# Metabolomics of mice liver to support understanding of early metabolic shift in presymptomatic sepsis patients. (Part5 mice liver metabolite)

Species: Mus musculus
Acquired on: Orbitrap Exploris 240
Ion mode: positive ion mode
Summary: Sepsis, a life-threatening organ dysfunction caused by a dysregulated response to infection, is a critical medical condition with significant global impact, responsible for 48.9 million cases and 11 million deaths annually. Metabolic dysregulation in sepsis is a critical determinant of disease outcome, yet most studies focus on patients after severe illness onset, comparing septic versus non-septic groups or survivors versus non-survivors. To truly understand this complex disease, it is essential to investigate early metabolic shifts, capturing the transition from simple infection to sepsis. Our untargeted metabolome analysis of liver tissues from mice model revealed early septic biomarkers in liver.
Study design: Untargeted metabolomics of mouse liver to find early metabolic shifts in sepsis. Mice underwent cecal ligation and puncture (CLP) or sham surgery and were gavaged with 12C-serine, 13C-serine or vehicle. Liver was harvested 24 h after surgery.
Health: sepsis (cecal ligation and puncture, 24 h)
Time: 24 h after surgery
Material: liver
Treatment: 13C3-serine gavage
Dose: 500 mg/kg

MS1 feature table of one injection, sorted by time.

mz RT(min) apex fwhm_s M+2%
255.131 6.63 1.3e6 3 -
449.642 6.63 9.6e5 3 -
580.070 6.63 8.5e5 3 -
504.613 6.63 7.5e5 3 -
566.795 6.63 7.0e5 3 -
709.386 6.63 6.5e5 3 -
566.544 6.63 6.0e5 3 -
772.757 6.63 5.4e5 3 -
580.321 6.63 4.7e5 3 -
574.528 6.63 4.7e5 3 -
213.160 6.63 3.5e5 7 -
586.339 6.63 3.5e5 3 -
755.725 6.63 3.3e5 3 -
517.314 6.63 2.8e5 4 -
568.345 6.63 2.6e5 3 -
554.329 6.63 2.6e5 5 -
169.086 6.63 2.3e5 4 -
831.415 6.64 1.9e6 3 -
831.617 6.64 1.6e6 3 -
831.217 6.64 1.6e6 3 -
831.820 6.64 1.4e6 3 -
527.355 6.64 1.3e6 3 -
399.128 6.64 1.2e6 3 -
623.842 6.64 9.8e5 5 -
832.018 6.64 8.8e5 3 -
623.591 6.64 7.1e5 3 -
831.019 6.64 6.8e5 3 -
327.137 6.64 6.4e5 4 -
671.445 6.64 6.4e5 3 -
514.981 6.64 5.0e5 3 -
603.819 6.64 4.9e5 3 -
657.675 6.64 4.5e5 3 -
771.230 6.64 3.8e5 3 -
653.968 6.64 3.3e5 3 -
652.041 6.64 3.2e5 7 -
559.801 6.65 1.5e6 3 -
336.138 6.65 1.2e6 3 -
596.329 6.65 1.2e6 3 -
867.033 6.65 1.1e6 3 -
675.387 6.65 9.1e5 3 -
607.847 6.65 8.3e5 3 -
423.224 6.65 7.2e5 3 -
426.769 6.65 5.7e5 3 -
359.229 6.65 4.8e5 5 -
635.350 6.65 4.5e5 3 -
662.346 6.65 4.0e5 3 -
350.206 6.65 3.9e5 5 -
612.647 6.65 3.7e5 3 -
723.379 6.65 3.6e5 3 -
338.205 6.66 1.5e6 3 -
646.884 6.66 1.3e6 3 -
203.139 6.66 1.2e6 3 -
227.175 6.66 1.0e6 3 -
545.773 6.66 9.5e5 3 -
676.360 6.66 8.6e5 3 -
281.099 6.66 7.7e5 3 -
779.904 6.66 7.1e5 3 -
318.202 6.66 6.9e5 5 -
665.357 6.66 6.7e5 3 -
373.245 6.66 6.1e5 3 -
899.466 6.66 5.8e5 3 -
907.476 6.66 5.6e5 2 -
705.369 6.66 4.8e5 3 -
710.384 6.66 4.6e5 5 -
708.740 6.66 4.6e5 3 -
670.355 6.66 3.9e5 3 -
766.407 6.66 3.1e5 5 -
713.033 6.66 2.7e5 4 -
703.368 6.66 2.6e5 4 -
163.977 6.66 2.4e5 138 -
474.245 6.67 1.3e6 3 -
392.218 6.67 9.9e5 2 -
308.160 6.67 9.2e5 3 -
569.323 6.67 9.0e5 3 -
825.954 6.67 7.2e5 3 -
290.150 6.67 6.8e5 3 -
276.126 6.67 6.1e5 2 -
560.402 6.67 5.7e5 3 -
293.153 6.67 5.2e5 3 -
346.197 6.67 4.1e5 5 -
771.906 6.67 3.2e5 3 -
803.428 6.67 3.1e5 6 -
219.113 6.68 2.0e6 3 -
639.401 6.68 1.9e6 3 -
564.552 6.68 1.9e6 3 -
477.618 6.68 1.5e6 3 -
741.383 6.68 1.4e6 3 -
807.424 6.68 9.5e5 3 -
601.356 6.68 9.1e5 5 -
500.234 6.68 6.0e5 2 -
463.751 6.68 5.9e5 3 -
784.071 6.68 5.5e5 3 -
512.350 6.68 5.4e5 2 -
455.245 6.68 4.7e5 3 -
495.773 6.68 4.5e5 3 -
199.180 6.68 4.0e5 5 -
888.508 6.68 3.9e5 3 -
452.244 6.68 3.2e5 3 -
396.213 6.68 2.7e5 3 -
146.118 6.70 1.9e6 3 -
